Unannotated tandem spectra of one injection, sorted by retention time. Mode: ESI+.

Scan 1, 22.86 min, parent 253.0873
113.1363 <4.4> | 178.1643 <15.7> | 193.1084 <4.9> | 194.2379 <6.8> | 195.1143 <11.3> | 196.0755 <70.0> | 197.0058 <4.0> | 210.9599 <20.2> | 235.1551 <100.0> | 236.1856 <45.8>

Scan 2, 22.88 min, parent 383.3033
271.2709 <10.3> | 272.2563 <5.6> | 273.2086 <26.2> | 289.1947 <19.0> | 290.2144 <31.8> | 291.2093 <100.0> | 293.2551 <4.9> | 309.1867 <11.6> | 347.2974 <5.0> | 365.2968 <86.0>

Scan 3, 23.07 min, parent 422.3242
313.2770 <39.3> | 331.3855 <8.8> | 348.2968 <11.6> | 362.2264 <13.1> | 363.2332 <16.5> | 377.3687 <36.7> | 387.2858 <17.6> | 392.8131 <9.5> | 404.2723 <64.0> | 405.3392 <100.0>

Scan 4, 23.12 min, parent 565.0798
104.1066 <100.0> | 157.1078 <29.7> | 184.0719 <79.4> | 195.0352 <58.0> | 329.0060 <27.0> | 371.0525 <33.4> | 505.2515 <23.8> | 509.1447 <19.4> | 547.3623 <35.7> | 548.3691 <18.0>

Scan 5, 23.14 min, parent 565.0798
370.9846 <100.0> | 394.9639 <3.9> | 504.1886 <7.7> | 505.2284 <29.6> | 506.2382 <10.9> | 507.4124 <9.0> | 535.0588 <6.7> | 546.5076 <18.7> | 547.4160 <34.1> | 548.3578 <6.0>

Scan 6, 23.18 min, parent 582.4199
219.1698 <2.5> | 524.3903 <13.5> | 525.3571 <100.0> | 526.2836 <9.0> | 527.1508 <31.0> | 528.2684 <2.1> | 532.0070 <4.5> | 565.3148 <11.3> | 566.2916 <3.9>

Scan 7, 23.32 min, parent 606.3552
240.1303 <6.7> | 294.0117 <3.2> | 321.9534 <41.4> | 452.4361 <3.3> | 516.3042 <13.6> | 546.2889 <55.7> | 547.2925 <76.8> | 548.5540 <3.8> | 588.2887 <100.0> | 589.4725 <5.2>

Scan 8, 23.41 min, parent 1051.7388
104.1066 <82.3> | 105.1098 <24.5> | 184.0722 <100.0> | 185.0756 <31.6> | 186.0764 <25.4> | 524.3679 <15.3> | 525.3713 <40.6> | 526.3742 <51.2> | 527.3770 <37.9> | 528.3786 <15.1>

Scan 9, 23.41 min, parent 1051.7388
508.3521 <14.4> | 524.3506 <25.4> | 525.3648 <71.4> | 526.3528 <100.0> | 527.3373 <78.5> | 528.3414 <28.4> | 628.4647 <17.0> | 629.4615 <28.5> | 630.4717 <29.5> | 631.5263 <14.2>

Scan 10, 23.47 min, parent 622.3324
184.0013 <6.5> | 459.2301 <3.7> | 503.2187 <10.1> | 506.3647 <11.9> | 562.2977 <100.0> | 563.3124 <20.5> | 604.5291 <2.6>

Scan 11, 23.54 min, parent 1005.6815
479.5266 <4.8> | 482.4152 <38.0> | 524.3607 <100.0> | 526.4891 <4.7> | 564.0921 <4.8> | 585.5520 <7.5> | 627.5346 <5.2> | 803.8047 <4.3> | 902.6714 <15.8> | 987.6879 <9.2>

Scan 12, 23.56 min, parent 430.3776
267.1471 <4.7> | 268.1782 <10.7> | 269.1673 <6.5> | 318.8714 <5.1> | 320.9420 <12.2> | 369.2950 <11.2> | 370.2398 <90.2> | 371.2455 <100.0> | 412.2295 <3.7> | 415.1711 <15.9>

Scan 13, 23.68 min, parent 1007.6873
465.1891 <7.9> | 506.2818 <10.6> | 524.3757 <23.4> | 526.2078 <100.0> | 751.4324 <10.2> | 885.5428 <8.1> | 946.7378 <32.2> | 971.9277 <7.6> | 989.7456 <7.9> | 990.5883 <8.3>

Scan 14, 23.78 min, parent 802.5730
183.9502 <54.1> | 491.3400 <12.4> | 524.4275 <12.1> | 546.3330 <55.2> | 741.2959 <17.7> | 743.4404 <54.3> | 770.6333 <32.3> | 771.5641 <18.4> | 784.4701 <100.0> | 785.5084 <20.6>

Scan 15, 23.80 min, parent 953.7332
428.3225 <65.3> | 429.3289 <100.0> | 430.3167 <56.7> | 524.5085 <6.1> | 525.3929 <8.8> | 526.4061 <4.9>

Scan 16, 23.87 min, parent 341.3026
83.1172 <21.2> | 95.0972 <40.1> | 97.1241 <34.8> | 109.0709 <26.4> | 111.0896 <26.3> | 265.2991 <20.2> | 267.2424 <49.3> | 281.2161 <42.2> | 285.2613 <100.0> | 323.2261 <48.6>

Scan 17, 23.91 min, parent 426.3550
241.1553 <11.8> | 255.1710 <9.8> | 265.2585 <21.7> | 269.2055 <8.3> | 297.1654 <10.0> | 311.3035 <12.7> | 367.2558 <100.0> | 368.3454 <14.1> | 408.2532 <17.3> | 409.2287 <14.3>

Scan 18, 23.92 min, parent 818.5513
104.1065 <100.0> | 184.0723 <4.0> | 236.9818 <3.0> | 447.2158 <12.5> | 459.2148 <4.4> | 477.2257 <13.8> | 503.2418 <12.0> | 506.2889 <30.8> | 562.3145 <25.1> | 818.5541 <8.8>

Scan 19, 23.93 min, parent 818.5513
459.2270 <10.9> | 503.3965 <11.6> | 506.2502 <22.7> | 562.2670 <100.0> | 563.2999 <16.9> | 642.5320 <9.1> | 759.5471 <27.0> | 760.4711 <5.5> | 800.5453 <21.2> | 801.4579 <8.0>

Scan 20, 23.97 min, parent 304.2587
216.2176 <10.9> | 244.2738 <21.2> | 245.0999 <16.0> | 251.2311 <12.8> | 258.3134 <15.6> | 259.1641 <18.1> | 269.3326 <18.0> | 286.1727 <100.0> | 287.0248 <41.7> | 287.8062 <13.0>

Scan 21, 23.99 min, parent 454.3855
255.0427 <14.4> | 269.1949 <17.8> | 275.2360 <14.2> | 283.1433 <24.8> | 293.1689 <27.1> | 297.1431 <23.5> | 311.1642 <27.7> | 325.1770 <15.8> | 395.2664 <100.0> | 436.2169 <40.4>

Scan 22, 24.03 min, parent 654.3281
398.2458 <9.3> | 594.3375 <3.8> | 599.2531 <2.0> | 635.4137 <2.8> | 636.3810 <13.1> | 637.2964 <100.0>

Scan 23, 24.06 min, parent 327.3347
249.2751 <7.9> | 250.2133 <10.3> | 250.9753 <100.0> | 253.2355 <17.5> | 257.1445 <8.7> | 267.1277 <17.0> | 281.1335 <11.5> | 282.2325 <13.6> | 285.2264 <12.9> | 309.2086 <46.7>

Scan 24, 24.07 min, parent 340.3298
97.0959 <8.8> | 265.2291 <10.2> | 267.1952 <15.4> | 279.1595 <10.1> | 280.1590 <100.0> | 281.2268 <10.0> | 285.2892 <20.8> | 298.2217 <14.0> | 322.3051 <28.7> | 323.2298 <19.9>

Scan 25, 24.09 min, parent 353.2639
122.9780 <10.8> | 151.1590 <14.8> | 265.1510 <7.7> | 279.2073 <7.5> | 293.1173 <13.5> | 295.1360 <21.8> | 308.1821 <12.1> | 317.2042 <19.9> | 335.1920 <100.0> | 336.2006 <14.5>

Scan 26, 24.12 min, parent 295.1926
277.2137 <0.6> | 295.1927 <100.0>

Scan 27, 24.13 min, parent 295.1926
197.1887 <6.3> | 223.1407 <10.6> | 235.0831 <10.9> | 237.1832 <13.0> | 238.1815 <12.3> | 252.1384 <6.9> | 253.1729 <9.2> | 263.1786 <26.0> | 277.1581 <100.0> | 278.2896 <24.8>

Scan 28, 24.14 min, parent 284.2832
171.1651 <2.2> | 200.1339 <2.7> | 214.2191 <3.2> | 228.2141 <2.2> | 247.1980 <4.6> | 248.2415 <8.1> | 249.2099 <48.1> | 266.2763 <22.1> | 267.2096 <100.0> | 267.9859 <3.8>

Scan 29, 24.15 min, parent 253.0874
138.1366 <26.4> | 178.2207 <20.5> | 193.2035 <5.8> | 194.1072 <7.8> | 195.0152 <15.4> | 196.1213 <66.2> | 211.0725 <11.2> | 217.1735 <6.8> | 235.1784 <100.0> | 236.1813 <41.0>

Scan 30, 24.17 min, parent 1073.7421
506.3692 <11.2> | 524.3784 <86.3> | 525.4137 <4.3> | 532.3625 <12.6> | 538.3859 <4.7> | 550.3579 <100.0> | 551.1415 <5.0> | 564.3976 <10.1> | 627.3962 <27.4> | 653.4705 <29.1>

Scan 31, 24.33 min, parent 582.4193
283.2445 <9.7> | 371.1028 <100.0> | 519.1613 <22.9> | 522.3705 <8.0> | 524.4222 <51.5> | 525.2079 <23.7> | 526.2342 <65.6> | 537.6600 <11.9> | 564.4335 <70.7> | 565.4873 <30.1>

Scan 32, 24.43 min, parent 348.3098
106.8866 <30.0> | 155.9600 <23.7> | 178.7934 <24.6> | 249.3015 <25.1> | 319.3091 <68.0> | 331.3100 <100.0>

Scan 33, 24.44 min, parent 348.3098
107.0688 <67.6> | 235.2302 <14.0> | 285.1744 <22.5> | 291.2862 <18.5> | 303.2495 <63.0> | 305.0963 <15.1> | 307.0814 <13.8> | 316.3557 <29.1> | 330.1105 <60.8> | 331.1720 <100.0>

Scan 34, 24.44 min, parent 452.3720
104.1064 <9.8> | 240.0976 <9.9> | 280.2980 <19.8> | 298.3083 <10.2> | 323.2411 <17.3> | 365.3492 <10.5> | 378.2441 <21.1> | 393.2950 <9.1> | 442.8111 <10.6> | 452.3695 <100.0>

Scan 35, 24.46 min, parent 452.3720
258.2543 <15.5> | 298.3552 <26.0> | 365.3274 <27.9> | 378.1234 <26.8> | 379.2022 <17.9> | 393.2868 <15.4> | 407.2870 <17.4> | 434.2416 <79.3> | 435.3342 <61.3> | 442.9576 <100.0>

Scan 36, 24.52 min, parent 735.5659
104.1065 <3.2> | 184.0724 <17.7> | 305.2308 <15.9> | 323.2413 <81.7> | 341.2516 <25.1> | 356.1198 <2.6> | 359.2570 <3.6> | 397.2776 <100.0> | 546.2541 <20.8> | 661.5286 <2.8>

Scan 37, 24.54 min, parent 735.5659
184.0727 <19.2> | 379.1535 <8.8> | 397.3270 <80.0> | 453.2843 <7.6> | 546.2852 <7.1> | 643.5742 <100.0> | 661.4718 <63.7> | 662.2086 <7.0> | 677.3673 <9.2> | 717.6360 <67.3>

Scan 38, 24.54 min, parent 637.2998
184.0722 <2.9> | 337.0218 <7.3> | 393.0839 <17.9> | 469.1154 <5.6> | 525.1765 <41.5> | 581.2393 <100.0> | 637.3017 <9.3>

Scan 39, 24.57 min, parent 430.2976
268.2682 <0.6> | 360.0269 <0.8> | 370.3019 <2.8> | 371.3035 <2.2> | 415.2364 <1.6> | 430.2979 <100.0>

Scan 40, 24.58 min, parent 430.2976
268.1701 <10.3> | 311.2951 <12.6> | 318.8158 <29.4> | 320.8620 <46.7> | 341.9591 <24.8> | 369.2775 <14.7> | 370.2432 <100.0> | 371.2184 <54.7> | 412.2848 <14.8> | 415.2003 <16.7>

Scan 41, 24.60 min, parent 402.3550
100.1116 <10.9> | 137.0174 <31.7> | 280.6956 <3.1> | 283.2612 <53.8> | 304.2345 <3.2> | 327.2248 <13.7> | 328.2285 <100.0> | 356.1570 <3.1> | 384.2740 <6.6> | 396.3716 <3.2>

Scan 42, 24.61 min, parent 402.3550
136.9708 <24.2> | 283.2892 <68.4> | 327.3204 <18.2> | 328.1971 <100.0> | 339.2375 <16.0> | 342.2110 <21.5> | 343.2699 <18.7> | 357.2480 <27.4> | 384.3252 <81.3> | 385.2481 <46.6>

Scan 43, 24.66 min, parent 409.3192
297.2098 <10.1> | 299.2068 <21.9> | 315.2150 <21.8> | 316.2570 <25.1> | 317.2395 <100.0> | 325.2341 <9.3> | 327.2529 <22.3> | 335.3180 <14.5> | 391.3129 <89.1> | 392.2834 <9.0>

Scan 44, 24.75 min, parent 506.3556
155.0847 <4.7> | 443.2516 <2.1> | 445.3703 <2.1> | 446.3875 <2.6> | 447.2879 <100.0> | 448.2899 <18.8> | 461.2691 <10.9> | 488.2607 <4.3>

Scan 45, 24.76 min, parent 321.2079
153.1863 <16.4> | 209.1143 <13.2> | 249.2117 <16.1> | 261.1235 <41.0> | 264.2985 <25.1> | 265.1782 <13.8> | 278.3230 <10.2> | 279.0732 <13.4> | 303.2241 <100.0> | 304.1600 <18.7>

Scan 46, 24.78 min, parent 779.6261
548.0596 <8.1> | 594.6639 <7.8> | 595.4708 <100.0> | 638.5399 <8.8> | 719.5571 <27.0> | 720.6681 <14.6> | 721.4906 <24.6> | 743.4534 <8.2> | 761.5374 <51.0> | 762.3661 <19.6>

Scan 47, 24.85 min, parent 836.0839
172.0583 <7.3> | 184.0178 <5.1> | 371.0406 <4.4> | 695.4279 <6.4> | 776.0472 <100.0> | 776.9163 <6.9> | 791.0907 <5.2> | 817.9348 <39.4> | 818.9138 <30.8> | 819.7291 <8.0>

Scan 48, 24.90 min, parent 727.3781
327.1019 <9.9> | 371.1467 <82.8> | 445.2351 <100.0> | 607.6462 <10.4> | 629.5984 <27.8> | 667.5615 <17.9> | 668.6063 <13.4> | 669.5526 <94.1> | 709.4890 <42.0> | 710.6346 <10.2>

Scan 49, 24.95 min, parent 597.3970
203.1238 <2.3> | 219.0952 <100.0> | 219.9416 <3.0> | 499.3370 <5.4> | 524.3683 <5.2> | 537.2517 <2.6> | 579.3520 <13.1> | 580.3724 <24.6>

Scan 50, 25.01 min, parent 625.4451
219.1672 <8.6> | 431.4253 <8.8> | 437.3105 <100.0> | 544.4194 <9.0> | 549.3554 <19.5> | 565.3083 <16.8> | 567.4534 <83.4> | 580.4555 <12.7> | 607.3444 <38.8> | 608.4626 <48.3>

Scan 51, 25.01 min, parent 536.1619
104.1065 <31.4> | 149.0440 <41.9> | 167.0545 <17.9> | 184.0722 <17.6> | 258.1085 <15.1> | 281.0495 <52.0> | 299.0600 <100.0> | 344.9745 <23.6> | 359.0260 <15.6> | 415.0344 <38.9>

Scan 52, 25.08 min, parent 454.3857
241.1400 <13.4> | 255.1362 <12.8> | 269.1831 <14.4> | 283.1368 <14.9> | 293.2646 <21.6> | 297.1293 <17.1> | 311.1394 <19.5> | 325.1680 <14.5> | 395.3438 <100.0> | 436.2596 <36.0>

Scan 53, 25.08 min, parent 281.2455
95.0850 <100.0> | 97.1005 <64.6> | 109.1007 <85.1> | 123.1160 <46.9> | 155.1419 <36.5> | 221.1387 <66.5> | 245.2249 <88.0> | 263.1767 <37.3> | 263.2349 <78.4> | 264.2387 <44.1>

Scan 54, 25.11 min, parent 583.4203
93.0707 <5.4> | 104.1068 <12.2> | 112.9079 <5.2> | 184.0721 <12.1> | 227.1627 <9.2> | 229.1419 <72.5> | 283.2600 <6.4> | 311.2927 <100.0> | 454.3667 <6.0> | 525.2989 <8.6>

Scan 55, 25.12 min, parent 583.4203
223.1127 <11.7> | 229.2338 <44.5> | 311.2412 <86.0> | 428.4481 <10.6> | 503.3081 <24.8> | 521.3964 <26.7> | 525.2963 <22.5> | 526.3616 <16.0> | 566.4330 <100.0> | 567.5433 <62.0>

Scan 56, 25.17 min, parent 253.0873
58.9841 <5.9> | 138.0218 <33.7> | 138.9676 <5.5> | 178.1556 <22.3> | 193.1317 <10.5> | 195.0015 <18.2> | 196.1053 <63.0> | 211.0360 <25.8> | 235.1223 <100.0> | 236.0841 <44.3>

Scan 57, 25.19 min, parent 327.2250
175.0320 <13.4> | 250.9249 <100.0> | 253.1900 <18.9> | 267.1779 <19.3> | 270.1732 <6.2> | 281.0713 <9.3> | 285.1548 <8.9> | 291.1638 <8.4> | 309.1383 <77.1> | 310.2065 <26.0>

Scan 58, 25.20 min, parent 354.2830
103.0315 <100.0> | 175.0663 <65.9> | 336.3132 <9.3> | 337.1872 <31.0>

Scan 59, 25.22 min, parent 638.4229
357.1580 <26.1> | 519.2806 <5.8> | 579.3190 <12.8> | 581.3962 <13.0> | 582.2795 <24.0> | 583.2062 <100.0> | 584.2157 <6.1> | 593.5051 <6.0> | 621.4305 <28.6> | 622.4247 <6.3>

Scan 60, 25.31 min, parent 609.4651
221.0159 <4.6> | 281.0529 <4.4> | 354.9987 <100.0> | 355.9445 <3.8> | 371.0661 <5.1> | 565.5886 <2.8> | 577.1820 <5.4> | 590.8969 <3.5> | 591.5518 <13.8> | 592.6830 <7.7>

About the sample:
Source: Mus musculus
Material: lung
Strain: C57BL/6J
Method: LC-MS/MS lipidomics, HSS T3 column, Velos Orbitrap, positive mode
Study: Lipidomics reveals dramatic lipid compositional changes in the maturing postnatal lung
Accession: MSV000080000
